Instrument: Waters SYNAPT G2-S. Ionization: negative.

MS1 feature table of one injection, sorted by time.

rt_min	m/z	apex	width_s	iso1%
7.23	215.166	2.6e2	40	-
7.23	297.169	2.4e2	43	-
7.23	128.929	2.4e2	44	-
7.23	130.993	2.3e2	64	-
7.23	253.076	2.2e2	23	-
7.23	683.426	2.0e2	40	-
7.23	236.909	1.9e2	58	-
7.23	350.126	1.8e2	29	-
7.31	243.180	3.4e2	98	-
7.31	193.089	3.3e2	87	-
7.31	354.150	3.1e2	314	-
7.31	432.197	2.3e2	113	-
7.31	171.984	2.1e2	47	-
7.31	68.995	1.8e2	37	-
7.36	640.453	3.6e2	168	-
7.36	166.033	2.6e2	271	-
7.36	164.895	1.8e2	15	-
7.36	200.965	1.8e2	23	-
7.36	492.992	1.7e2	17	-
7.36	130.985	1.5e2	29	-
7.41	291.080	2.6e2	41	-
7.41	395.257	2.1e2	26	-
7.41	223.064	2.1e2	41	-
7.41	547.403	1.9e2	34	-
7.41	455.145	1.7e2	29	-
7.46	220.147	3.8e2	168	-
7.46	333.138	3.4e2	35	-
7.46	209.084	2.7e2	61	-
7.46	600.381	2.2e2	90	-
7.46	395.173	1.9e2	29	-
7.51	257.043	3.9e2	629	-
7.51	337.181	3.3e2	49	-
7.51	413.195	2.7e2	32	-
7.51	625.470	2.7e2	84	-
7.51	337.238	2.7e2	90	-
7.51	287.150	2.0e2	29	-
7.56	726.390	2.5e2	18	-
7.56	817.512	2.3e2	26	-
7.56	279.126	2.2e2	105	-
7.56	208.987	2.0e2	52	-
7.56	627.132	1.9e2	26	-
7.56	465.175	1.9e2	18	-
7.56	499.365	1.9e2	20	-
7.56	157.931	1.8e2	29	-
7.61	382.183	4.6e2	46	-
7.61	327.262	2.1e2	61	-
7.66	335.190	3.7e2	171	-
7.66	349.241	2.8e2	101	-
7.66	378.920	2.4e2	38	-
7.66	212.979	2.3e2	34	-
7.66	433.191	2.2e2	41	-
7.66	951.678	1.9e2	58	-
7.71	357.165	3.5e2	232	-
7.71	629.421	3.2e2	133	-
7.71	585.368	3.0e2	93	-
7.71	258.052	3.0e2	55	-
7.71	641.378	2.8e2	63	-
7.71	839.488	2.7e2	41	-
7.71	384.936	2.7e2	44	-
7.71	225.078	2.4e2	32	-
7.71	143.988	2.4e2	26	-
7.71	228.161	2.3e2	44	-
7.71	215.093	2.1e2	50	-
7.71	202.030	2.1e2	32	-
7.71	257.212	1.9e2	14	-
7.71	309.208	1.9e2	38	-
7.71	283.155	1.7e2	20	-
7.79	249.150	3.2e2	35	-
7.79	510.317	2.3e2	81	-
7.79	171.066	2.3e2	52	-
7.79	641.428	2.3e2	66	-
7.79	134.047	2.2e2	32	-
7.79	345.138	2.0e2	61	-
7.84	341.110	3.9e2	47	-
7.84	463.313	2.7e2	79	-
7.84	160.892	2.4e2	163	-
7.84	310.149	2.3e2	81	-
7.84	136.892	2.2e2	26	-
7.84	350.127	2.2e2	55	-
7.84	413.234	2.1e2	35	-
7.84	173.119	1.9e2	23	-
7.89	792.495	3.4e2	168	-
7.89	485.349	3.3e2	264	-
7.89	461.158	3.1e2	165	-
7.89	705.549	2.6e2	90	-
7.89	379.179	2.6e2	49	-
7.89	322.215	2.5e2	148	-
7.89	240.027	2.3e2	14	-
7.89	287.224	2.2e2	110	-
7.89	569.371	1.7e2	35	-
7.94	439.381	4.1e2	203	-
7.94	639.486	3.8e2	145	-
7.94	114.989	3.0e2	177	-
7.94	101.980	1.8e2	17	-
7.99	552.501	3.2e2	96	-
7.99	218.984	3.0e2	61	-
7.99	612.395	2.7e2	67	-
7.99	489.308	2.4e2	52	-
7.99	285.134	2.2e2	73	-
7.99	251.131	2.1e2	58	-
